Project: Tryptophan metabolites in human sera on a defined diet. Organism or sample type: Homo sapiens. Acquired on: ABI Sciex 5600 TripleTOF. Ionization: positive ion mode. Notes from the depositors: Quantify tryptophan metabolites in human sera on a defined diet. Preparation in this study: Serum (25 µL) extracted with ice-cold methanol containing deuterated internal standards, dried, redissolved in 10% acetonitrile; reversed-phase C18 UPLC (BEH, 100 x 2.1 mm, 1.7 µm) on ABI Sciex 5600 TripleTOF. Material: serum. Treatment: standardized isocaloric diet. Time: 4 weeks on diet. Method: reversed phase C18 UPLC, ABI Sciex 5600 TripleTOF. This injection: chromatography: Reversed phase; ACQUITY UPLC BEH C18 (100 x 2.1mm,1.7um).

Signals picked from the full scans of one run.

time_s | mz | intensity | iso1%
918 | 434.348 | 1.1e2 | -
918 | 229.166 | 8.7e1 | -
920 | 447.398 | 5.4e2 | 40
920 | 275.303 | 5.3e2 | -
920 | 227.223 | 3.1e2 | -
920 | 461.374 | 2.6e2 | -
920 | 299.290 | 1.1e2 | -
920 | 240.260 | 1.1e2 | -
920 | 404.321 | 7.0e1 | -
922 | 365.312 | 4.2e2 | -
922 | 389.311 | 3.4e2 | -
922 | 438.341 | 3.3e2 | -
922 | 459.360 | 2.5e2 | -
922 | 479.387 | 2.5e2 | -
922 | 381.308 | 2.2e2 | -
922 | 437.383 | 2.0e2 | -
922 | 497.393 | 1.8e2 | -
922 | 359.329 | 1.8e2 | -
922 | 439.344 | 1.6e2 | -
922 | 377.310 | 1.5e2 | -
922 | 249.210 | 1.4e2 | -
922 | 383.363 | 1.2e2 | -
922 | 420.368 | 1.2e2 | -
922 | 372.359 | 1.1e2 | -
922 | 405.417 | 1.0e2 | -
922 | 314.370 | 1.0e2 | -
922 | 393.260 | 9.7e1 | -
922 | 226.240 | 9.5e1 | -
922 | 280.191 | 9.3e1 | -
925 | 223.192 | 3.5e2 | -
925 | 446.486 | 1.2e2 | -
925 | 242.309 | 6.6e1 | -
927 | 52.021 | 3.4e2 | -
927 | 111.125 | 1.4e2 | -
929 | 67.033 | 5.3e2 | -
929 | 55.045 | 2.9e2 | -
929 | 471.349 | 7.4e1 | -
929 | 365.343 | 7.3e1 | -
929 | 103.964 | 5.4e1 | -
932 | 237.246 | 3.9e2 | -
